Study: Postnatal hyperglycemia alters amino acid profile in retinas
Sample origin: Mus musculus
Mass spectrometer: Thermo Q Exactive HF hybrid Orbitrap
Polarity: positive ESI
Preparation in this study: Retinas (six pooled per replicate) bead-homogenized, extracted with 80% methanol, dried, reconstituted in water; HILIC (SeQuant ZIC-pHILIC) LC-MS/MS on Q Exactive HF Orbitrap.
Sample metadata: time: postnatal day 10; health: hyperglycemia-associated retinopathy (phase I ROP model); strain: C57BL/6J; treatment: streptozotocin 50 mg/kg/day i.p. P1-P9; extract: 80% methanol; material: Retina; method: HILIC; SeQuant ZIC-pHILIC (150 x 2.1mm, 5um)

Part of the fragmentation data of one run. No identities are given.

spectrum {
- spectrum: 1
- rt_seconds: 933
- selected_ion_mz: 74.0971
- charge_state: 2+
m/z         intensidade
51.923      0.9
57.021      0.9
57.034      1.0
57.071      1.3
59.638      0.9
74.097      100.0
}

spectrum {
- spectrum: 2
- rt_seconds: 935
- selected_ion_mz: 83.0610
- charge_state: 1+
m/z         intensidade
60.837      30.8
69.590      33.7
69.812      47.2
75.883      30.9
83.061      100.0
}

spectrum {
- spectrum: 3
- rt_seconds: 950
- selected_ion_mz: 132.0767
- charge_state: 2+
m/z         intensidade
69.812      4.6
72.223      4.3
79.178      4.1
87.056      5.0
90.055      100.0
101.154     4.5
101.954     5.0
130.113     4.2
132.077     69.7
133.845     4.3
}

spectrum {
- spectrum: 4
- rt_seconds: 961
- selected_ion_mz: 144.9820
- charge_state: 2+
m/z         intensidade
62.930      52.4
87.790      4.0
88.355      5.1
103.956     6.7
121.966     100.0
133.838     4.4
139.923     3.9
140.690     4.4
144.981     6.6
157.078     5.6
}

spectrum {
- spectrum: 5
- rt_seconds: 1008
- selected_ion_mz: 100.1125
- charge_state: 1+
m/z         intensidade
55.055      80.3
71.970      4.5
80.115      4.3
83.086      100.0
100.112     26.1
}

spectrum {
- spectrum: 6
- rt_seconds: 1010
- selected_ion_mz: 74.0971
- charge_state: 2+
m/z         intensidade
50.846      1.1
55.110      0.9
74.097      100.0
82.823      0.9
}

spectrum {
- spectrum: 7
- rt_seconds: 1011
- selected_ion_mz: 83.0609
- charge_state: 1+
m/z         intensidade
55.055      100.0
57.342      26.3
75.935      26.3
83.061      96.4
}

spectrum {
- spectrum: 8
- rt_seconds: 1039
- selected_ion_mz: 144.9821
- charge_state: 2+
m/z         intensidade
60.047      3.8
62.930      52.1
91.600      3.9
115.408     4.0
121.966     100.0
128.570     3.6
129.113     3.7
133.578     4.1
144.982     9.2
157.072     4.5
}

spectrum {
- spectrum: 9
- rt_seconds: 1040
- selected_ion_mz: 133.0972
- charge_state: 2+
m/z         intensidade
69.810      3.3
70.066      100.0
78.246      3.3
89.488      3.4
106.130     3.5
116.071     29.2
}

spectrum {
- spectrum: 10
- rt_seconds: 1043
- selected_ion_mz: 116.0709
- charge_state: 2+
m/z         intensidade
70.066      100.0
116.071     17.9
}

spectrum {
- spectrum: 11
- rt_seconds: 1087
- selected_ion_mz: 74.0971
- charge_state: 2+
m/z         intensidade
56.050      0.9
74.097      100.0
92.000      0.9
}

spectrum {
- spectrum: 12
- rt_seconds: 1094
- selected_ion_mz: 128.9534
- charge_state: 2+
m/z         intensidade
51.674      6.0
62.982      30.9
64.342      6.1
80.599      5.5
98.205      6.3
128.954     100.0
140.309     6.0
}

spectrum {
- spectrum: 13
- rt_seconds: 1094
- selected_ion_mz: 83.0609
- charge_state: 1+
m/z         intensidade
55.055      36.6
83.061      100.0
}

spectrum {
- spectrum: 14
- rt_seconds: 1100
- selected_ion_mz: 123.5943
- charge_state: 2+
m/z         intensidade
58.066      46.7
59.073      25.5
67.055      26.0
78.063      100.0
92.079      30.7
97.053      21.5
117.102     63.0
183.149     76.0
216.697     66.4
229.155     79.3
}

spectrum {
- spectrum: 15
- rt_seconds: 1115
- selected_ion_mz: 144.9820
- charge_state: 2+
m/z         intensidade
58.331      4.0
62.930      52.0
69.408      3.9
69.813      4.4
73.816      4.3
98.715      4.1
121.966     100.0
137.323     4.3
144.982     5.7
157.078     5.5
}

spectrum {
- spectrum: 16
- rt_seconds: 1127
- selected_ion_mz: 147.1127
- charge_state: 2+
m/z         intensidade
52.085      3.1
56.050      3.8
84.081      100.0
100.531     3.2
130.087     27.6
147.113     5.2
}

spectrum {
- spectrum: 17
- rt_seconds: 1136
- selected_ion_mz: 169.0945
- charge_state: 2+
m/z         intensidade
56.530      6.2
57.098      7.8
61.751      6.5
78.265      10.8
78.634      6.1
87.134      7.4
152.068     8.6
153.796     7.4
169.095     100.0
}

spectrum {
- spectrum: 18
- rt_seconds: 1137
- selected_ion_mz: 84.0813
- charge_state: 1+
m/z         intensidade
52.033      1.4
55.055      2.8
56.050      26.4
67.055      2.6
84.081      100.0
}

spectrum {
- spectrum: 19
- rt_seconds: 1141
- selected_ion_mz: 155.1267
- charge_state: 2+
m/z         intensidade
60.057      6.5
90.095      100.0
137.103     41.4
155.127     7.1
}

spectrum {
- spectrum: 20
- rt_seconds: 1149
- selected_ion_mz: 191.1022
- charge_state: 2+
m/z         intensidade
56.050      6.2
84.081      100.0
129.102     5.4
130.086     61.0
147.113     18.6
191.102     6.1
}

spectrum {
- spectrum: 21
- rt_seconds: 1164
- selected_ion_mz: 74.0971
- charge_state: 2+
m/z         intensidade
57.046      0.7
67.612      0.8
67.704      0.7
69.813      0.8
74.097      100.0
94.252      0.8
}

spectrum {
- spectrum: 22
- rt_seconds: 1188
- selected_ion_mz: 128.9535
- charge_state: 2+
m/z         intensidade
54.164      5.4
56.549      6.0
62.982      24.5
84.081      9.3
110.331     5.5
128.954     100.0
}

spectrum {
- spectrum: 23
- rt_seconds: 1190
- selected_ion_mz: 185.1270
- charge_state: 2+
m/z         intensidade
64.051      49.5
75.076      100.0
122.085     30.9
138.106     10.0
167.104     14.4
167.117     3.9
185.127     91.0
}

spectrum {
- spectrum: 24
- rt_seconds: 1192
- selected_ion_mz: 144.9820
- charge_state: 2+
m/z         intensidade
62.930      57.1
63.226      3.1
69.946      3.9
100.534     6.0
115.405     4.1
121.966     100.0
141.506     4.4
144.982     8.4
159.978     4.3
}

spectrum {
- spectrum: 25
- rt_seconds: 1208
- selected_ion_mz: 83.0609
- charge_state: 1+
m/z         intensidade
56.548      32.1
65.520      31.0
69.810      31.0
83.061      100.0
}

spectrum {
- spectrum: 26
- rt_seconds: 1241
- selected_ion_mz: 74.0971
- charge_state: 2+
m/z         intensidade
56.050      1.1
56.547      1.0
57.070      1.1
60.079      1.1
74.097      100.0
76.040      0.8
77.869      0.8
89.070      0.8
}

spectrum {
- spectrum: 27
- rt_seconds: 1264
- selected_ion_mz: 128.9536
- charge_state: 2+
m/z         intensidade
56.547      4.8
62.983      23.6
81.887      4.7
88.355      6.6
100.525     5.5
111.816     5.2
128.954     100.0
}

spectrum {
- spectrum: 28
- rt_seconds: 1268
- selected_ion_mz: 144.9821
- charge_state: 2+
m/z         intensidade
52.970      4.8
53.071      3.8
59.296      3.9
62.930      58.8
87.402      4.3
104.478     4.9
115.402     4.4
121.966     100.0
136.067     3.8
144.982     8.5
}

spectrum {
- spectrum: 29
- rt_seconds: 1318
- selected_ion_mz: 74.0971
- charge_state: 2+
m/z         intensidade
51.326      0.9
74.097      100.0
89.331      0.8
}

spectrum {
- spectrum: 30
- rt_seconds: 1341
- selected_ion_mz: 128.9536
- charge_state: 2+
m/z         intensidade
62.717      3.5
62.982      29.8
88.358      5.0
89.594      3.7
100.527     4.2
118.088     3.7
119.146     4.7
128.954     100.0
}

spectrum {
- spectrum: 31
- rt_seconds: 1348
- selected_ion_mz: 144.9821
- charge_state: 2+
m/z         intensidade
62.930      60.6
79.528      3.7
89.813      4.1
100.530     4.7
103.956     5.2
112.946     3.7
117.619     3.6
121.966     100.0
144.983     8.0
}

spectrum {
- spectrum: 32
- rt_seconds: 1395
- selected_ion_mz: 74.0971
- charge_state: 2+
m/z         intensidade
53.884      0.8
57.034      1.0
61.105      1.2
74.097      100.0
85.099      0.8
}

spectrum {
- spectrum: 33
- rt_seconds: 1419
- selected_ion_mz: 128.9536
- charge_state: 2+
m/z         intensidade
56.198      2.0
61.637      2.4
61.975      3.9
62.983      28.1
128.954     100.0
140.277     2.2
}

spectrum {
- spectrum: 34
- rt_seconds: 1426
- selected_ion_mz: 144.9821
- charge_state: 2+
m/z         intensidade
62.930      66.9
121.966     100.0
}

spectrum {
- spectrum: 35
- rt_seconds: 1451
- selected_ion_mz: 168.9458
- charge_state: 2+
m/z         intensidade
62.982      4.7
128.954     100.0
}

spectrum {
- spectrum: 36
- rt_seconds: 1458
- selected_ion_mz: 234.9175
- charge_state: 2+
m/z         intensidade
62.982      3.8
128.954     100.0
214.815     5.8
}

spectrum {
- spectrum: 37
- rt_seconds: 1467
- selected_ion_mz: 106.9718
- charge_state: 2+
m/z         intensidade
54.276      67.2
62.983      100.0
65.723      50.4
80.357      49.6
88.356      57.4
99.947      66.7
109.981     55.3
111.230     50.4
116.128     54.7
}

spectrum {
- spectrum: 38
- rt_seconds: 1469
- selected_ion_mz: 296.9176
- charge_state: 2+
m/z         intensidade
62.983      7.2
128.954     100.0
170.647     3.4
213.892     3.8
213.916     22.2
234.918     56.2
252.928     8.4
}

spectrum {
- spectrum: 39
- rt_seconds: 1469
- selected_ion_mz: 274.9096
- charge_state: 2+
m/z         intensidade
62.982      5.0
128.954     100.0
213.907     3.3
234.918     8.8
274.910     11.2
}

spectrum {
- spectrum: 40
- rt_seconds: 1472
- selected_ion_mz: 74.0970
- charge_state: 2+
m/z         intensidade
51.289      0.9
57.046      3.2
74.097      100.0
77.921      1.0
82.628      1.0
89.746      1.0
}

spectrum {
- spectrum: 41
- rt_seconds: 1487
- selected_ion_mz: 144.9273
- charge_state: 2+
m/z         intensidade
62.930      52.9
83.089      5.1
88.359      6.6
91.112      4.7
91.386      4.9
115.405     7.3
117.265     5.2
119.833     5.1
121.966     100.0
144.927     39.8
}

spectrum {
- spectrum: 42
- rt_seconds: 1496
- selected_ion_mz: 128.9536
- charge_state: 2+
m/z         intensidade
53.287      3.3
56.567      3.1
61.975      4.2
62.983      31.6
83.279      3.1
88.360      3.4
128.954     100.0
137.450     3.3
}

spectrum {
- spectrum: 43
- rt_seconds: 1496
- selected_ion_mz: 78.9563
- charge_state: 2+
m/z         intensidade
53.227      12.2
62.634      12.2
78.956      100.0
96.814      16.3
}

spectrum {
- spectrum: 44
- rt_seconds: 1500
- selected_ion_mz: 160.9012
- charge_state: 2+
m/z         intensidade
52.487      1.5
56.547      1.4
58.409      1.3
59.107      1.3
62.656      1.5
100.528     1.8
158.191     1.5
160.901     100.0
}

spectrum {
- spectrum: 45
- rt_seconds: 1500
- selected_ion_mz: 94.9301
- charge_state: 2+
m/z         intensidade
50.711      4.0
57.809      4.0
65.583      3.3
69.812      3.7
78.268      3.5
94.930      100.0
}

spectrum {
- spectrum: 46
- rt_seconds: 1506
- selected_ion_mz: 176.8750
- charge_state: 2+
m/z         intensidade
176.875     100.0
}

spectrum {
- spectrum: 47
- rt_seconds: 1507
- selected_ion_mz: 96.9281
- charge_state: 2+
m/z         intensidade
88.355      6.2
96.928      100.0
}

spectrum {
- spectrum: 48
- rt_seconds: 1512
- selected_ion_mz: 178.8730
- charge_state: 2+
m/z         intensidade
60.650      0.6
133.842     0.7
135.012     0.5
146.380     0.5
157.078     0.7
178.873     100.0
}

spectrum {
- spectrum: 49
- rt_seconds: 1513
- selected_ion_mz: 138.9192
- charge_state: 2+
m/z         intensidade
50.240      91.1
62.032      89.9
76.507      88.1
82.196      100.0
87.575      92.4
}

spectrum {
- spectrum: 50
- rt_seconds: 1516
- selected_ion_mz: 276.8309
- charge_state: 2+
m/z         intensidade
176.875     100.0
214.895     4.9
}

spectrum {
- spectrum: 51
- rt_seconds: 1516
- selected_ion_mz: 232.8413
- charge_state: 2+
m/z         intensidade
176.875     100.0
212.861     5.9
}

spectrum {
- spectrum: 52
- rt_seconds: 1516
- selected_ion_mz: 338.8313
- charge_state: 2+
m/z         intensidade
86.746      3.1
94.930      6.5
141.834     3.1
176.875     100.0
213.201     18.4
213.227     19.8
232.842     25.2
260.039     3.2
279.250     4.6
303.313     5.9
}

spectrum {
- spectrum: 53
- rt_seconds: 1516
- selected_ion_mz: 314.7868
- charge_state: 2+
m/z         intensidade
176.875     100.0
212.413     3.8
}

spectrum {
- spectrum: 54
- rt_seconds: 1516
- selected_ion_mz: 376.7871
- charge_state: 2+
m/z         intensidade
176.875     100.0
212.377     7.7
212.403     21.4
314.787     46.1
}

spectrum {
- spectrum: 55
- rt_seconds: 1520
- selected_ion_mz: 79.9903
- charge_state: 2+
m/z         intensidade
65.651      97.6
73.943      98.4
75.200      100.0
94.262      98.9
}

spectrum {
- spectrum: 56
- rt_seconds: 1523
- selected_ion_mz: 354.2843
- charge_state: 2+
m/z         intensidade
59.050      19.9
87.044      5.8
103.076     100.0
175.133     19.4
212.651     24.9
212.675     3.6
354.285     12.1
}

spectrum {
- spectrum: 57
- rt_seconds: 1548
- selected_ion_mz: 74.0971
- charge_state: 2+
m/z         intensidade
58.515      0.9
65.739      1.0
74.097      100.0
}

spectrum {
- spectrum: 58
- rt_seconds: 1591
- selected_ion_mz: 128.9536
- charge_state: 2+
m/z         intensidade
56.549      4.7
62.982      23.2
71.299      5.9
128.954     100.0
}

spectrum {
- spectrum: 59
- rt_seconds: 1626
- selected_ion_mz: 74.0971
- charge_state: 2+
m/z         intensidade
53.689      0.9
54.450      0.8
55.628      0.9
57.071      1.1
70.161      0.9
74.097      100.0
78.504      0.9
}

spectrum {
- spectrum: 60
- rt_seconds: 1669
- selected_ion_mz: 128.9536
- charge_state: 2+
m/z         intensidade
51.740      3.5
59.873      3.6
61.975      5.1
62.983      26.4
78.370      3.5
81.403      3.6
86.267      3.7
115.411     3.9
128.954     100.0
133.400     3.6
}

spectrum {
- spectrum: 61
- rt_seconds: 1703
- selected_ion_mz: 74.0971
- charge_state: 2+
m/z         intensidade
54.322      0.8
56.050      1.0
56.549      0.8
63.547      0.8
74.097      100.0
88.772      0.9
}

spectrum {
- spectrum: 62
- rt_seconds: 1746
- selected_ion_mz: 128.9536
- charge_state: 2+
m/z         intensidade
51.292      6.2
62.982      31.3
77.258      4.7
91.523      4.8
109.345     4.4
125.894     4.1
128.954     100.0
138.463     4.8
}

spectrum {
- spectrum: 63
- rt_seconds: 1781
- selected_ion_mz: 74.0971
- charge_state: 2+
m/z         intensidade
50.694      0.7
55.025      0.8
55.186      0.9
57.071      0.9
69.813      1.0
74.097      100.0
}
